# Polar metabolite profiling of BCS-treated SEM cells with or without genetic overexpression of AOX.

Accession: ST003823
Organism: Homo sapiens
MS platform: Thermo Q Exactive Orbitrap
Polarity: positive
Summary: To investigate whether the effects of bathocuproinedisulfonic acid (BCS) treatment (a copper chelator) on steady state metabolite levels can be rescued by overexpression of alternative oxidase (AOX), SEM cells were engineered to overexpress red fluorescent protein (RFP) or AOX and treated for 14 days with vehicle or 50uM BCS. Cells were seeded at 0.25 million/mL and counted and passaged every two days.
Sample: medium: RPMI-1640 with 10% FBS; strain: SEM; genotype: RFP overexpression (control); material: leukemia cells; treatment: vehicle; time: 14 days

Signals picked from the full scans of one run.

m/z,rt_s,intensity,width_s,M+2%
257.076,434,2.4e6,9,-
77.091,434,2.1e6,12,-
72.080,434,1.1e6,10,-
275.086,434,9.4e5,10,-
170.092,435,4.0e6,9,-
160.133,435,9.0e5,10,-
121.081,435,8.0e5,6,-
74.096,437,1.4e6,6,-
88.075,437,1.1e6,6,-
116.067,438,1.1e6,13,-
171.149,439,1.1e6,308,-
121.081,439,1.1e6,10,-
156.101,439,8.2e5,13,-
116.070,441,1.5e8,15,-
122.084,441,3.1e7,15,-
117.073,441,8.5e6,15,-
70.065,441,4.1e6,15,-
75.075,441,1.6e6,15,-
384.151,442,8.1e5,12,-
378.137,444,4.1e6,12,3
263.075,444,4.1e6,19,2
245.065,445,1.3e6,19,-
118.086,448,2.5e6,96,-
192.108,454,2.9e7,14,-
182.081,454,1.7e7,12,1
174.084,454,6.4e6,12,-
145.099,454,5.5e6,12,-
136.075,454,4.5e6,12,-
165.054,454,4.4e6,12,-
191.105,454,1.9e6,12,-
130.067,454,1.9e6,12,-
123.044,454,1.2e6,12,-
127.076,454,1.1e6,11,-
156.074,454,1.1e6,11,-
454.175,454,8.7e5,12,-
178.133,456,4.1e6,30,-
170.092,457,2.8e6,17,-
122.081,457,2.3e6,12,-
256.092,457,7.6e5,15,-
130.159,459,9.4e5,117,-
128.070,459,6.9e5,12,-
206.102,465,1.2e6,17,-
120.065,471,1.9e6,23,-
162.112,473,1.1e7,14,1
414.004,474,7.6e5,6,-
146.117,477,2.7e6,14,-
166.053,483,1.2e6,5,-
74.096,485,2.3e6,42,-
175.107,486,3.2e6,11,1
166.053,489,7.4e6,8,5
174.039,491,3.7e6,9,-
172.067,491,1.5e6,12,-
198.088,491,1.2e6,12,-
203.066,492,2.1e6,15,-
385.126,492,7.5e5,12,-
247.128,494,7.2e5,9,-
269.039,497,3.2e6,9,3
232.081,497,1.5e6,19,-
204.086,497,1.2e6,9,-
205.068,497,1.0e6,10,-
438.098,497,9.3e5,7,-
180.086,497,8.5e5,12,-
247.057,498,1.2e7,9,2
319.003,498,2.8e6,10,8
104.070,498,1.4e6,62,-
173.020,498,7.0e5,9,-
323.010,500,9.0e6,10,8
225.071,500,2.0e6,13,-
202.034,500,2.0e6,7,-
344.992,500,1.7e6,9,11
239.138,500,7.5e5,19,-
146.165,500,6.8e5,44,-
192.050,501,4.1e7,13,1
174.039,501,1.7e7,12,1
212.094,501,1.6e7,18,4
210.060,501,5.8e6,10,2
337.029,501,4.8e6,12,8
713.060,501,4.2e6,15,76
711.062,501,3.4e6,15,-
338.048,501,2.9e6,15,-
340.045,501,2.3e6,15,-
190.034,501,2.1e6,13,13
208.045,501,1.8e6,12,-
209.076,501,1.8e6,15,-
709.065,501,1.7e6,13,-
146.044,501,1.7e6,10,-
156.029,501,1.7e6,12,-
338.340,501,1.4e6,10,-
319.018,501,1.4e6,12,8
177.043,501,1.1e6,15,-
342.042,501,1.0e6,15,-
499.055,501,8.1e5,13,-
263.075,501,7.0e5,13,-
717.054,503,1.8e6,15,44
336.051,503,1.4e6,15,-
446.051,503,1.4e6,13,-
444.054,503,1.2e6,13,-
148.060,503,1.1e6,15,-
179.040,503,1.0e6,15,-
147.028,503,9.6e5,7,-
